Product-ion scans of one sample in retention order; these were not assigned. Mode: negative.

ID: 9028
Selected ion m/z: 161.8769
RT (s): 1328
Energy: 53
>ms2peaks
161.877 | 1.000
143.867 | 0.714
151.622 | 0.330
126.762 | 0.329
109.327 | 0.311
58.560 | 0.308
54.258 | 0.303
50.392 | 0.287

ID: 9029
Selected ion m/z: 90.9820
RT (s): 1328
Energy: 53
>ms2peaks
68.547 | 1.000
79.483 | 0.970
55.370 | 0.841
55.659 | 0.806
51.783 | 0.804
78.034 | 0.794

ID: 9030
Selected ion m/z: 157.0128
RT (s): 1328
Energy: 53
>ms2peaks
89.025 | 1.000
76.858 | 0.366
81.692 | 0.317
63.262 | 0.290

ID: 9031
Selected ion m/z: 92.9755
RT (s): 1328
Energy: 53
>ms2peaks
65.015 | 1.000
89.499 | 1.000
82.620 | 1.000
83.984 | 0.909
55.860 | 0.853
68.259 | 0.852
62.124 | 0.818
51.934 | 0.790
52.652 | 0.784
54.425 | 0.777
51.768 | 0.760

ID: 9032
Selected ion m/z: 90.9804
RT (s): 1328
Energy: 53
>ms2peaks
80.509 | 1.000
79.661 | 0.973
80.386 | 0.954
56.693 | 0.947
61.464 | 0.923
77.640 | 0.891
68.475 | 0.858
66.104 | 0.833
50.038 | 0.782

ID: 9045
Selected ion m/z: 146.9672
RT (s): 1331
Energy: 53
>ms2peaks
61.988 | 1.000

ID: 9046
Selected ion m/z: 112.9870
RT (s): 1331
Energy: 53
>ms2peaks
68.996 | 1.000
112.987 | 0.045

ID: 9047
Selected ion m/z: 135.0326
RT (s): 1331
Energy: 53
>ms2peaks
92.026 | 1.000
135.033 | 0.608
65.015 | 0.382
89.025 | 0.173
66.010 | 0.101
91.993 | 0.086
91.988 | 0.073

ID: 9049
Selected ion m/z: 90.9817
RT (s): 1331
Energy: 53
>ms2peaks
86.713 | 1.000
55.179 | 0.751
55.437 | 0.694

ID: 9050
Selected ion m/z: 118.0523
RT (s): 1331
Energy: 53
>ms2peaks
72.010 | 1.000
74.025 | 0.922
91.990 | 0.896
93.041 | 0.789
107.019 | 0.743

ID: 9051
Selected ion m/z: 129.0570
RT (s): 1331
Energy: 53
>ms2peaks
84.944 | 1.000
106.274 | 0.152
106.973 | 0.151
104.507 | 0.145
58.020 | 0.135
75.686 | 0.131
87.391 | 0.130

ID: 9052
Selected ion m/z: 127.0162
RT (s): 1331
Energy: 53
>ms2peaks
82.947 | 1.000
91.989 | 0.118
91.993 | 0.109
118.844 | 0.083

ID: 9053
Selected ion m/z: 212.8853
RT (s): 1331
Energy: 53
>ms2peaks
120.900 | 1.000
61.988 | 0.640
155.760 | 0.193
129.745 | 0.181
168.780 | 0.148
90.957 | 0.145
122.280 | 0.139
64.567 | 0.123

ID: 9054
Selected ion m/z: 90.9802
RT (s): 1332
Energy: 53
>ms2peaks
78.232 | 1.000
64.838 | 0.922
50.880 | 0.850
55.548 | 0.800

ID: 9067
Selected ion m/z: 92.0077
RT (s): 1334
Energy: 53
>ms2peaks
70.058 | 1.000
86.880 | 0.994
75.961 | 0.941
76.005 | 0.930

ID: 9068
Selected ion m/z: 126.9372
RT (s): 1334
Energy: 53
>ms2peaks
82.947 | 1.000
91.989 | 0.097
120.925 | 0.096

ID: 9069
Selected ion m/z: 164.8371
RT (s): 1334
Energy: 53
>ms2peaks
164.837 | 1.000
78.960 | 0.224
139.397 | 0.129
78.209 | 0.124
60.219 | 0.119
73.832 | 0.115
53.173 | 0.112
69.394 | 0.109
56.291 | 0.107
58.941 | 0.105

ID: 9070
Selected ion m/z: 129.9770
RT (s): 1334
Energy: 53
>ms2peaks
61.988 | 1.000
91.991 | 0.035
83.912 | 0.025
53.032 | 0.022

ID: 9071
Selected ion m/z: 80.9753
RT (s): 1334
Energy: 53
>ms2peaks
64.754 | 1.000
64.203 | 0.992
56.565 | 0.972
56.595 | 0.900
61.635 | 0.890

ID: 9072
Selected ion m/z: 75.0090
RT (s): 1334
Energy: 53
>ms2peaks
75.009 | 1.000
71.976 | 0.091
69.751 | 0.084
61.607 | 0.079
54.825 | 0.078
64.560 | 0.077
66.067 | 0.077
52.339 | 0.076
68.546 | 0.075
54.021 | 0.075
59.962 | 0.075
57.042 | 0.073
72.845 | 0.072
69.683 | 0.071
72.166 | 0.070
73.260 | 0.068
57.964 | 0.068
62.040 | 0.066
67.572 | 0.065
64.009 | 0.064
56.712 | 0.064
64.587 | 0.064
53.180 | 0.063
72.526 | 0.063
69.026 | 0.063
54.945 | 0.062
55.989 | 0.062
51.077 | 0.061
51.977 | 0.060
56.017 | 0.058

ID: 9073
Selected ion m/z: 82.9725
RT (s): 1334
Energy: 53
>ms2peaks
77.322 | 1.000
66.379 | 0.890
57.967 | 0.854

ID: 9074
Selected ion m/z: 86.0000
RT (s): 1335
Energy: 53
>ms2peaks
86.000 | 1.000
65.683 | 0.455
55.764 | 0.399
66.705 | 0.398
54.693 | 0.391
56.265 | 0.380
65.812 | 0.353

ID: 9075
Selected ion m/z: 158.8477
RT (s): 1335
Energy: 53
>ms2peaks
158.848 | 1.000
145.082 | 0.724
91.991 | 0.685
144.985 | 0.539
61.988 | 0.529

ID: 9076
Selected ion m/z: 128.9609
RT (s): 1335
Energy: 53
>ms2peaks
84.944 | 1.000
88.411 | 0.090

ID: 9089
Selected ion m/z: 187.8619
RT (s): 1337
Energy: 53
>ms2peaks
61.988 | 1.000
141.869 | 0.647
159.880 | 0.420
187.862 | 0.059

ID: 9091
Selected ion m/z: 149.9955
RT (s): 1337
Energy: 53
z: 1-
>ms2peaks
91.991 | 1.000
108.712 | 0.687
97.986 | 0.682
69.721 | 0.578

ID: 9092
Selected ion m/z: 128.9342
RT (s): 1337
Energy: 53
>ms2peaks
84.944 | 1.000
91.990 | 0.164
103.436 | 0.100
80.574 | 0.089
66.191 | 0.089
101.746 | 0.088
50.274 | 0.079
52.153 | 0.079
52.888 | 0.075

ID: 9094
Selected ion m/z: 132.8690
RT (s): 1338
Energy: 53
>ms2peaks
132.869 | 1.000
68.996 | 0.511
79.877 | 0.131
106.133 | 0.095

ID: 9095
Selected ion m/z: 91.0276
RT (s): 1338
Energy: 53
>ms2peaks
71.494 | 1.000
77.698 | 0.835

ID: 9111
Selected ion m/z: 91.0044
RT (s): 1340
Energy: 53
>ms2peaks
84.333 | 1.000

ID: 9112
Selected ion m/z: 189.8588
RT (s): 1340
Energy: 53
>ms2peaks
61.988 | 1.000
143.867 | 0.568
161.877 | 0.391
189.860 | 0.054

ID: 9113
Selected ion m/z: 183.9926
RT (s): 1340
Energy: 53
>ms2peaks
68.996 | 1.000
69.999 | 0.401
113.990 | 0.177
57.976 | 0.173
112.988 | 0.110
91.990 | 0.071
129.065 | 0.067
60.969 | 0.065
135.841 | 0.062
57.938 | 0.058

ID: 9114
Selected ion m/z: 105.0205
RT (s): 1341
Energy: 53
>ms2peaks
59.014 | 1.000
87.151 | 0.077
68.869 | 0.072
86.016 | 0.069
54.360 | 0.067
67.547 | 0.065
80.131 | 0.061
82.625 | 0.060

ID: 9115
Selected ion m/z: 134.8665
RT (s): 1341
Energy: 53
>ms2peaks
92.026 | 1.000
134.867 | 0.728
65.015 | 0.453
66.010 | 0.202
89.025 | 0.173
91.990 | 0.158
68.957 | 0.062
65.070 | 0.059

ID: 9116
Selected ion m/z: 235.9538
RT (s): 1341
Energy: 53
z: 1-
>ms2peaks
61.988 | 1.000
91.990 | 0.079
104.008 | 0.053
59.973 | 0.048

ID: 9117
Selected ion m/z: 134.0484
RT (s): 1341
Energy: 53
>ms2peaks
134.048 | 1.000
107.038 | 0.434
82.900 | 0.206
63.029 | 0.177

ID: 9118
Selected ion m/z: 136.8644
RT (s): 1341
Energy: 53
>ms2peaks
136.864 | 1.000
93.035 | 0.456
53.416 | 0.250
66.460 | 0.250
129.682 | 0.250
65.232 | 0.215
51.343 | 0.187

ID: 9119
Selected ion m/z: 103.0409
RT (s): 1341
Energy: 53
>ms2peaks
91.993 | 1.000
59.014 | 0.927
94.710 | 0.611

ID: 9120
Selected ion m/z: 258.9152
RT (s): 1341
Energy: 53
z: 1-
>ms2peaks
91.991 | 1.000
148.368 | 0.476
112.174 | 0.435
210.557 | 0.434
110.174 | 0.404
66.597 | 0.402
55.111 | 0.350
59.967 | 0.334

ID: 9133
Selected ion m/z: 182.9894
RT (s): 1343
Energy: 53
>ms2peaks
68.996 | 1.000
112.987 | 0.227

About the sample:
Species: Mus musculus
MS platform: Thermo Q Exactive Orbitrap
Treatment: intracerebroventricular leptin
Dose: 3 µg per mouse
Time: 4 h after injection
Material: duodenum intestinal content
Sample: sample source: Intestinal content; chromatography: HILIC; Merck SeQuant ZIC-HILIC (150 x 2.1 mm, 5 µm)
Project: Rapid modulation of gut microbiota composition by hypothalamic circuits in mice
